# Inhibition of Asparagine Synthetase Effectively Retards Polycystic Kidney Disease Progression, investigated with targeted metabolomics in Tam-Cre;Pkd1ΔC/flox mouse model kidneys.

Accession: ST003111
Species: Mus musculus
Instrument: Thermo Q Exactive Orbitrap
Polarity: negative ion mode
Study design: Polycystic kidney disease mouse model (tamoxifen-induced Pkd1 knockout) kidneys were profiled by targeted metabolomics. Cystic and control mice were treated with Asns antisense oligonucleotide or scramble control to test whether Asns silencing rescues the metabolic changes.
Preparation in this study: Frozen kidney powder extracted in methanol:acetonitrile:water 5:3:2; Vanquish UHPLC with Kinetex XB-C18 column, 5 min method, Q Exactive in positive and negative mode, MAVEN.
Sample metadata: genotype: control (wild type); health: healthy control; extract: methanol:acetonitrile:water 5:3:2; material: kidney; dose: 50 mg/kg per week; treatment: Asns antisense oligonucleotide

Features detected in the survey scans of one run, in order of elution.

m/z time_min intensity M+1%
164.021 3.25 5.6e4 -
792.518 3.26 1.3e5 -
534.354 3.26 1.0e5 -
535.413 3.26 1.8e5 -
821.567 3.26 5.3e4 -
453.395 3.27 6.6e4 -
393.278 3.27 4.3e5 30
403.306 3.27 1.1e5 33
112.988 3.27 5.3e4 -
126.965 3.28 5.4e5 -
287.150 3.28 5.6e4 -
307.264 3.28 5.2e4 -
83.025 3.29 5.4e5 -
389.296 3.29 1.5e5 -
84.009 3.29 7.6e4 -
199.170 3.29 5.4e4 -
80.917 3.29 5.2e5 -
389.292 3.29 2.1e5 -
615.360 3.30 7.0e4 -
485.271 3.31 2.6e5 -
589.336 3.31 2.4e5 36
679.546 3.31 2.0e5 -
655.456 3.31 1.3e5 -
704.569 3.31 1.2e5 46
515.282 3.31 7.7e4 -
591.321 3.31 7.3e4 -
575.453 3.31 7.1e4 -
552.273 3.31 5.3e4 -
743.641 3.31 9.6e4 -
127.001 3.31 5.4e4 -
431.356 3.32 1.3e5 -
135.895 3.32 6.2e5 -
132.900 3.32 2.9e5 -
365.236 3.32 1.2e5 -
137.892 3.33 2.0e5 -
65.015 3.33 1.4e5 -
85.949 3.33 6.1e4 -
776.545 3.33 5.3e4 -
180.034 3.33 2.5e5 -
355.285 3.33 7.7e4 -
241.073 3.33 6.9e4 -
831.596 3.33 6.0e4 -
367.223 3.33 5.3e4 -
430.216 3.33 1.5e5 -
446.170 3.33 1.2e5 -
240.081 3.33 9.0e4 -
333.280 3.33 7.8e4 -
300.098 3.33 7.0e4 -
841.535 3.33 5.8e4 -
201.113 3.33 5.7e4 -
94.981 3.34 2.5e5 -
113.061 3.35 5.4e4 -
136.863 3.35 9.0e4 -
302.073 3.35 5.8e4 -
171.048 3.36 7.1e4 -
470.261 3.36 5.5e4 -
415.322 3.36 5.5e4 -
587.339 3.36 5.0e5 38
678.553 3.36 2.1e5 -
443.242 3.36 2.0e5 26
614.358 3.36 2.0e5 -
389.325 3.36 2.0e5 -
840.532 3.36 1.1e5 -
513.366 3.36 1.0e5 -
669.298 3.36 8.2e4 48
625.560 3.36 6.6e4 -
397.254 3.36 6.0e4 -
313.114 3.36 5.8e4 -
295.264 3.37 3.1e5 22
359.296 3.37 1.4e5 31
654.461 3.37 1.2e5 -
821.566 3.37 7.6e4 -
112.988 3.37 6.6e4 -
420.153 3.37 6.6e4 -
117.932 3.37 6.5e4 -
724.521 3.37 6.4e4 -
126.965 3.37 5.6e5 -
99.020 3.37 6.3e4 -
80.917 3.38 5.6e5 -
136.863 3.38 1.2e5 -
677.550 3.38 5.2e5 -
389.331 3.38 8.8e4 -
453.271 3.38 6.6e4 -
705.572 3.38 6.5e4 -
570.331 3.38 6.1e4 -
821.647 3.38 6.0e4 62
780.518 3.38 5.5e4 -
132.923 3.38 5.4e4 -
297.244 3.38 5.4e4 -
817.535 3.38 5.4e4 -
571.326 3.39 6.0e4 -
755.527 3.39 5.4e4 -
135.971 3.40 5.3e4 -
478.294 3.41 1.4e5 -
596.348 3.41 1.1e5 50
344.170 3.41 6.0e4 -
369.301 3.41 1.1e5 -
97.328 3.42 9.6e4 -
680.549 3.42 8.6e4 -
585.360 3.42 8.2e4 -
112.999 3.42 6.5e4 -
313.079 3.42 5.3e4 -
677.449 3.42 8.3e4 -
445.239 3.42 7.8e4 -
731.436 3.42 6.6e4 -
140.986 3.42 6.3e4 -
407.266 3.42 5.7e4 -
656.458 3.42 5.5e4 -
106.041 3.43 3.2e5 -
135.042 3.44 6.9e4 -
377.300 3.44 8.6e4 -
276.058 3.44 5.7e4 -
277.051 3.45 2.8e5 -
237.099 3.45 1.0e5 -
239.060 3.45 9.8e4 -
297.120 3.45 6.8e4 -
138.890 3.45 5.7e4 -
173.046 3.46 4.6e5 -
423.385 3.46 8.8e4 -
97.328 3.46 8.5e4 -
426.187 3.46 6.7e4 -
593.373 3.46 3.8e5 -
389.331 3.46 7.9e4 -
743.523 3.46 7.6e4 -
759.566 3.46 6.2e4 -
558.402 3.47 5.5e4 -
369.301 3.48 3.5e5 19
419.151 3.48 2.9e5 -
653.459 3.48 2.7e5 -
535.403 3.48 2.0e5 47
389.293 3.48 2.0e5 -
421.148 3.48 1.6e5 -
569.329 3.48 1.6e5 -
863.565 3.48 8.4e4 -
835.532 3.48 6.9e4 -
786.529 3.48 6.4e4 -
297.244 3.48 6.1e4 -
313.165 3.49 6.8e4 -
538.387 3.49 6.7e4 -
389.332 3.49 6.6e4 -
869.611 3.49 6.1e4 -
528.273 3.49 6.2e4 -
687.579 3.49 5.5e4 -
353.343 3.50 6.8e4 -
411.348 3.50 5.6e4 -
180.034 3.51 2.6e5 -
248.582 3.51 1.1e5 -
266.151 3.51 6.1e4 -
344.170 3.51 6.5e4 -
201.113 3.51 5.9e4 -
96.009 3.51 5.6e4 -
349.091 3.52 5.4e4 -
389.326 3.53 1.5e5 -
97.328 3.53 7.1e4 -
450.297 3.53 6.1e4 -
444.245 3.53 5.5e4 -
394.299 3.54 5.6e4 -
315.145 3.54 5.4e4 -
80.917 3.55 5.4e5 -
83.025 3.55 5.2e5 -
325.311 3.55 6.2e4 -
327.180 3.55 5.3e4 -
367.358 3.55 1.5e5 -
130.957 3.55 6.3e4 -
371.138 3.56 8.7e4 -
136.863 3.56 1.1e5 -
202.970 3.58 5.4e4 -
175.061 3.58 5.6e4 -
65.015 3.59 8.4e4 -
118.933 3.59 5.2e5 -
570.466 3.59 6.8e4 -
465.307 3.60 5.5e4 -
389.292 3.60 1.5e5 -
173.046 3.61 4.1e5 -
99.926 3.61 3.7e5 -
136.863 3.61 1.2e5 -
369.268 3.61 7.8e4 -
158.935 3.61 7.2e4 -
261.985 3.62 6.8e4 -
70.816 3.62 5.7e4 -
513.355 3.62 1.2e5 -
241.072 3.62 1.1e5 -
107.923 3.62 8.0e4 -
759.661 3.62 6.7e4 -
771.516 3.62 6.2e4 -
656.459 3.62 5.8e4 -
537.394 3.62 5.7e4 -
441.263 3.63 8.4e4 -
136.893 3.63 1.0e5 -
70.816 3.63 1.0e5 -
276.054 3.63 6.6e4 -
446.376 3.64 3.3e5 20
217.854 3.64 2.2e5 -
567.536 3.64 5.3e5 44
68.174 3.64 1.1e5 -
319.241 3.64 4.9e5 24
99.926 3.64 4.4e5 -
757.657 3.64 4.2e5 -
401.141 3.64 9.2e4 -
383.190 3.64 8.8e4 -
80.917 3.65 5.1e5 -
329.270 3.65 2.5e5 -
342.173 3.65 1.4e5 -
273.075 3.65 9.2e4 -
589.469 3.65 4.5e5 44
161.914 3.65 2.0e5 -
523.349 3.65 1.9e5 -
347.094 3.65 1.1e5 -
367.269 3.65 9.6e4 -
345.282 3.65 9.0e4 -
87.009 3.66 5.1e5 -
83.025 3.66 4.6e5 -
201.957 3.66 3.9e5 -
758.660 3.66 2.4e5 -
153.869 3.66 1.2e5 -
846.438 3.66 1.1e5 37
155.866 3.66 9.9e4 -
591.321 3.66 9.1e4 -
513.365 3.66 8.3e4 -
766.512 3.66 8.2e4 -
132.923 3.66 7.2e4 -
547.422 3.66 7.0e4 -
111.009 3.66 6.6e4 -
788.544 3.66 6.7e4 -
143.035 3.66 6.6e4 -
171.048 3.67 7.5e4 -
115.921 3.67 6.0e4 -
345.168 3.67 5.9e4 -
403.138 3.67 5.4e4 -
78.919 3.67 5.3e5 -
344.175 3.67 1.2e5 -
214.859 3.67 1.1e5 -
87.009 3.68 5.1e5 -
426.187 3.68 5.6e4 -
160.943 3.68 1.4e5 -
156.945 3.69 6.2e5 -
202.970 3.69 5.3e4 -
100.926 3.69 7.5e4 -
315.109 3.69 6.0e4 -
165.041 3.69 5.9e4 -
429.214 3.70 1.4e5 -
97.066 3.70 1.3e5 -
468.290 3.70 8.2e4 -
585.529 3.70 7.3e4 -
218.852 3.70 7.0e4 -
313.079 3.70 6.4e4 -
253.217 3.70 6.3e4 -
343.177 3.70 5.9e4 -
851.563 3.70 5.4e4 -
174.934 3.70 5.3e4 -
87.009 3.70 5.8e5 -
132.868 3.70 5.3e5 -
342.178 3.70 3.0e5 -
112.955 3.70 2.1e5 -
389.325 3.70 1.9e5 -
136.863 3.70 1.6e5 -
639.575 3.70 9.0e4 36
99.045 3.70 6.8e4 -
173.009 3.71 6.0e4 -
130.957 3.71 6.9e4 -
847.442 3.71 6.5e4 -
389.292 3.72 1.7e5 -
159.030 3.72 6.9e4 -
136.863 3.72 1.3e5 -
342.173 3.72 9.5e4 -
297.120 3.72 6.1e4 -
100.934 3.73 2.9e5 -
210.044 3.73 1.1e5 -
453.271 3.73 1.0e5 -
144.923 3.73 8.7e4 -
353.200 3.73 6.8e4 -
759.509 3.73 5.6e4 -
285.083 3.73 2.2e5 -
273.098 3.73 2.1e5 -
187.061 3.73 1.9e5 -
203.056 3.73 1.9e5 -
189.077 3.73 1.4e5 -
119.933 3.73 1.4e5 -
171.066 3.73 1.3e5 -
231.124 3.73 1.3e5 -
303.109 3.73 9.1e4 -
102.020 3.73 9.1e4 -
181.014 3.73 8.2e4 -
317.124 3.73 7.7e4 -
169.051 3.73 7.4e4 -
331.140 3.73 6.6e4 -
127.077 3.73 6.5e4 -
131.071 3.73 6.1e4 -
271.082 3.73 6.0e4 -
89.024 3.74 4.4e5 -
103.004 3.74 4.2e5 -
159.066 3.74 4.0e5 -
129.056 3.74 3.2e5 -
535.403 3.74 1.8e5 52
72.993 3.74 1.6e5 -
140.986 3.74 1.6e5 -
116.935 3.74 1.4e5 -
73.030 3.74 1.3e5 -
240.077 3.74 1.2e5 -
243.087 3.74 1.1e5 -
922.491 3.74 1.1e5 -
261.098 3.74 1.0e5 -
287.114 3.74 1.0e5 -
248.582 3.74 9.5e4 -
133.051 3.74 9.4e4 -
97.328 3.74 8.8e4 -
189.040 3.74 8.0e4 -
862.434 3.74 7.7e4 -
299.114 3.74 7.6e4 -
301.129 3.74 7.2e4 -
451.291 3.74 6.5e4 -
161.100 3.74 6.1e4 -
597.368 3.74 5.5e4 -
128.035 3.74 6.2e5 -
116.932 3.74 4.2e5 -
201.077 3.74 3.1e5 -
116.933 3.74 2.8e5 -
131.035 3.74 2.6e5 -
175.061 3.74 2.3e5 -
207.106 3.74 2.2e5 -
259.119 3.74 2.0e5 -
329.288 3.74 1.8e5 -
259.082 3.74 1.5e5 -
273.134 3.74 1.5e5 -
866.464 3.74 1.4e5 -
193.028 3.74 1.4e5 -
215.056 3.74 1.2e5 -
418.300 3.74 1.1e5 -
306.197 3.74 1.0e5 -
185.046 3.74 1.0e5 -
123.984 3.74 9.4e4 -
346.993 3.74 8.9e4 -
378.294 3.74 8.8e4 -
407.266 3.74 8.5e4 -
241.108 3.74 7.6e4 -
389.332 3.74 7.5e4 -
345.156 3.74 7.2e4 -
95.952 3.74 6.9e4 -
534.354 3.74 6.6e4 -
117.019 3.75 5.7e5 -
299.099 3.75 4.6e5 -
215.092 3.75 4.3e5 14
782.498 3.75 3.7e5 54
786.529 3.75 3.4e5 36
425.185 3.75 3.0e5 -
389.293 3.75 2.4e5 -
467.287 3.75 2.4e5 -
898.491 3.75 2.4e5 45
742.540 3.75 2.2e5 53
383.317 3.75 2.2e5 31
389.326 3.75 2.0e5 -
101.024 3.75 1.9e5 -
217.072 3.75 1.8e5 -
819.496 3.75 1.8e5 64
121.030 3.75 1.7e5 -
389.296 3.75 1.5e5 -
152.986 3.75 1.5e5 -
736.528 3.75 1.4e5 -
289.129 3.75 1.4e5 -
257.103 3.75 1.3e5 -
203.092 3.75 1.3e5 -
116.035 3.75 1.3e5 -
168.034 3.75 1.3e5 -
213.077 3.75 1.3e5 -
247.082 3.75 1.2e5 -
885.550 3.75 1.2e5 -
271.119 3.75 1.1e5 -
227.093 3.75 1.1e5 -
201.040 3.75 1.0e5 -
243.124 3.75 1.0e5 -
175.933 3.75 1.0e5 -
124.007 3.75 1.0e5 -
713.495 3.75 1.0e5 -
736.492 3.75 1.0e5 -
127.040 3.75 9.5e4 -
217.108 3.75 9.5e4 -
219.088 3.75 9.4e4 -
289.093 3.75 9.3e4 -
87.020 3.75 8.9e4 -
287.150 3.75 8.8e4 -
461.349 3.75 8.7e4 -
698.513 3.75 8.6e4 -
760.513 3.75 8.5e4 -
313.114 3.75 7.6e4 -
403.289 3.75 7.5e4 -
145.014 3.75 7.3e4 -
200.986 3.75 7.1e4 -
216.063 3.75 7.1e4 -
136.991 3.75 7.0e4 -
169.087 3.75 6.9e4 -
233.103 3.75 6.7e4 -
257.140 3.75 6.6e4 -
277.129 3.75 6.6e4 -
425.364 3.75 6.2e4 -
333.156 3.75 6.1e4 -
353.342 3.75 6.0e4 -
301.166 3.75 5.8e4 -
99.009 3.75 5.7e4 -
824.545 3.75 5.6e4 -
860.580 3.75 5.4e4 -
